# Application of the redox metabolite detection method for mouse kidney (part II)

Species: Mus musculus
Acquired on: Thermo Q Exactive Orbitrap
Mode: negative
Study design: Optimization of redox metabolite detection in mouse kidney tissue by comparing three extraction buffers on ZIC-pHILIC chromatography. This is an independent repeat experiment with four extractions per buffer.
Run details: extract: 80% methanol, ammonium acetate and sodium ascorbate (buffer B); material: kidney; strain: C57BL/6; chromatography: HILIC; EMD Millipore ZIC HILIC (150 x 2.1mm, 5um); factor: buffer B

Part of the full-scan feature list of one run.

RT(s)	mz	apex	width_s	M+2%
767	622.994	2.0e5	15	-
767	644.976	8.5e4	14	-
767	242.873	6.9e4	26	-
767	111.020	5.6e4	20	-
767	638.962	5.0e4	13	-
769	113.024	9.3e4	26	-
769	313.931	7.4e4	81	-
769	112.999	6.0e4	201	-
769	352.970	4.7e4	9	-
771	240.871	1.7e5	22	-
772	344.854	5.1e4	17	-
772	300.001	4.9e4	14	-
774	96.977	1.8e5	15	-
774	239.871	6.8e4	21	-
774	238.889	6.8e4	117	-
776	258.921	1.7e5	173	-
778	131.083	9.0e4	20	-
783	96.977	1.8e5	9	-
783	135.945	1.4e5	76	-
783	111.045	5.0e4	41	-
785	179.056	2.8e5	9	-
785	346.056	1.4e5	6	-
785	169.087	6.3e4	28	-
785	141.092	5.6e4	218	-
785	134.047	5.0e4	46	-
785	114.020	4.9e4	33	-
787	298.914	1.4e5	131	-
789	140.966	1.8e5	435	-
789	156.955	6.5e4	69	-
789	127.040	4.8e4	172	-
791	140.978	3.1e5	100	-
793	434.843	4.9e4	13	-
796	154.947	3.7e5	52	-
796	137.036	4.9e4	39	-
796	407.902	4.8e4	7	-
800	233.924	5.1e4	35	-
806	244.906	1.4e5	271	-
806	334.896	1.1e5	104	-
806	131.071	4.9e4	57	-
806	160.949	4.9e4	33	-
809	294.135	7.5e4	6	-
809	202.943	6.3e4	31	-
809	306.897	5.8e4	58	-
809	296.883	5.0e4	8	-
811	204.913	2.1e5	444	-
811	134.973	7.7e4	231	-
811	169.087	6.9e4	33	-
813	198.954	1.5e5	346	-
813	220.936	9.6e4	102	-
813	194.082	6.9e4	54	-
817	180.958	2.1e5	439	-
817	320.896	1.2e5	115	-
817	150.938	5.2e4	59	-
822	74.994	1.4e5	181	-
822	194.940	9.5e4	89	-
822	268.924	7.6e4	14	-
822	288.887	5.5e4	58	-
823	323.146	1.5e5	21	-
824	155.947	4.7e4	116	-
826	173.957	2.6e5	135	-
828	276.932	1.1e5	42	-
828	296.883	5.5e4	17	-
830	169.087	5.1e4	11	-
830	199.098	5.0e4	41	-
830	153.092	4.7e4	35	-
835	105.019	9.3e4	31	-
835	400.869	5.4e4	48	-
837	145.098	2.9e5	9	-
839	96.977	1.8e5	90	-
839	260.929	5.2e4	19	-
839	159.066	5.0e4	61	-
839	172.917	4.9e4	122	-
841	154.947	3.0e5	16	-
842	257.925	5.3e4	12	-
844	140.978	3.3e5	298	-
844	185.091	7.8e4	15	-
845	153.112	1.1e5	27	-
845	169.087	5.6e4	18	-
845	116.080	5.3e4	18	-
847	96.970	2.8e5	99	-
848	127.076	6.7e4	342	-
848	99.045	5.9e4	46	-
848	213.143	5.1e4	66	-
850	185.118	5.8e4	153	-
850	137.024	5.3e4	85	-
851	113.061	7.1e4	48	-
851	92.022	6.1e4	17	-
851	346.877	4.9e4	12	-
853	89.024	2.9e5	122	-
854	149.097	8.7e4	48	-
857	94.993	2.9e5	97	-
857	176.895	6.0e4	13	-
857	96.960	5.0e4	18	-
857	111.045	4.9e4	39	-
859	137.024	6.5e4	15	-
859	146.025	5.7e4	100	-
859	137.036	4.8e4	33	-
859	141.056	4.8e4	19	-
860	154.947	1.5e5	97	-
860	312.902	5.7e4	6	-
860	200.174	4.8e4	6	-
862	155.071	6.0e4	99	-
862	350.870	5.3e4	18	-
863	273.883	2.4e5	117	-
863	116.924	6.3e4	18	-
863	172.886	5.8e4	16	-
865	280.905	7.9e4	21	-
865	122.033	6.8e4	52	-
865	169.087	6.7e4	22	-
865	242.873	6.4e4	3	-
865	169.123	6.3e4	18	-
866	221.182	6.7e4	4	-
866	172.917	6.5e4	21	-
866	176.942	6.2e4	6	-
866	360.888	6.0e4	21	-
866	134.961	5.6e4	74	-
866	156.954	5.3e4	18	-
866	212.879	5.2e4	9	-
868	222.915	4.4e5	439	-
868	192.920	6.0e4	21	-
868	351.861	5.7e4	13	-
871	213.186	7.3e4	34	-
871	288.887	7.2e4	6	-
871	259.921	4.7e4	4	-
872	118.927	3.0e5	239	-
872	286.922	6.8e4	14	-
872	131.071	4.9e4	25	-
874	147.030	6.1e4	28	-
874	317.890	5.9e4	28	-
874	236.870	5.7e4	6	-
874	278.850	4.8e4	12	-
875	107.934	7.0e4	13	-
875	172.886	5.9e4	6	-
875	117.056	4.9e4	15	-
877	178.903	1.6e5	190	-
877	223.028	6.6e4	9	-
877	220.147	5.8e4	7	-
878	96.977	1.9e5	34	-
878	156.921	1.3e5	216	-
880	274.880	1.1e5	33	-
880	99.926	8.4e4	49	-
880	270.888	6.3e4	15	-
880	141.092	5.8e4	28	-
880	74.991	5.2e4	40	-
880	251.947	5.1e4	18	-
881	107.050	4.9e4	21	-
883	195.086	2.0e5	25	-
883	332.897	6.4e4	10	-
883	257.924	4.9e4	8	-
884	316.890	2.2e5	61	-
884	240.871	1.4e5	45	-
884	235.079	8.9e4	21	-
884	236.870	7.7e4	6	-
884	238.913	5.8e4	4	-
884	315.894	5.7e4	8	-
886	192.911	3.7e5	230	-
886	205.095	5.8e4	16	-
886	346.877	5.4e4	4	-
887	301.051	6.3e4	12	-
887	264.908	5.3e4	10	-
887	185.118	4.9e4	10	-
887	331.000	4.7e4	4	-
889	118.041	9.0e4	175	-
889	116.933	6.9e4	9	-
889	174.108	6.8e4	24	-
890	183.113	3.0e5	22	-
890	350.861	1.6e5	110	-
890	131.083	9.8e4	19	-
890	156.955	5.7e4	28	-
892	169.087	6.9e4	7	-
893	116.924	7.1e4	7	-
893	102.056	4.8e4	27	-
895	290.894	7.9e4	43	-
895	137.024	5.3e4	13	-
895	172.143	4.9e4	13	-
896	196.903	2.7e5	223	-
896	284.867	6.4e4	8	-
896	110.025	5.5e4	45	-
898	239.871	6.4e4	5	-
898	103.999	5.7e4	21	-
898	306.897	5.6e4	9	-
899	394.851	7.2e4	4	-
901	256.890	8.7e4	27	-
901	221.182	5.7e4	6	-
901	172.886	5.6e4	43	-
901	111.045	5.2e4	21	-
902	234.872	9.0e4	33	-
902	169.087	6.9e4	12	-
902	183.103	6.5e4	126	-
904	312.914	6.9e4	15	-
904	115.004	4.9e4	12	-
905	188.954	7.8e4	182	-
905	192.920	6.1e4	4	-
906	117.056	5.0e4	46	-
906	156.955	5.0e4	19	-
908	278.881	5.5e4	3	-
908	92.022	5.0e4	18	-
908	127.040	4.9e4	64	-
909	368.871	7.6e4	18	-
909	145.123	5.0e4	84	-
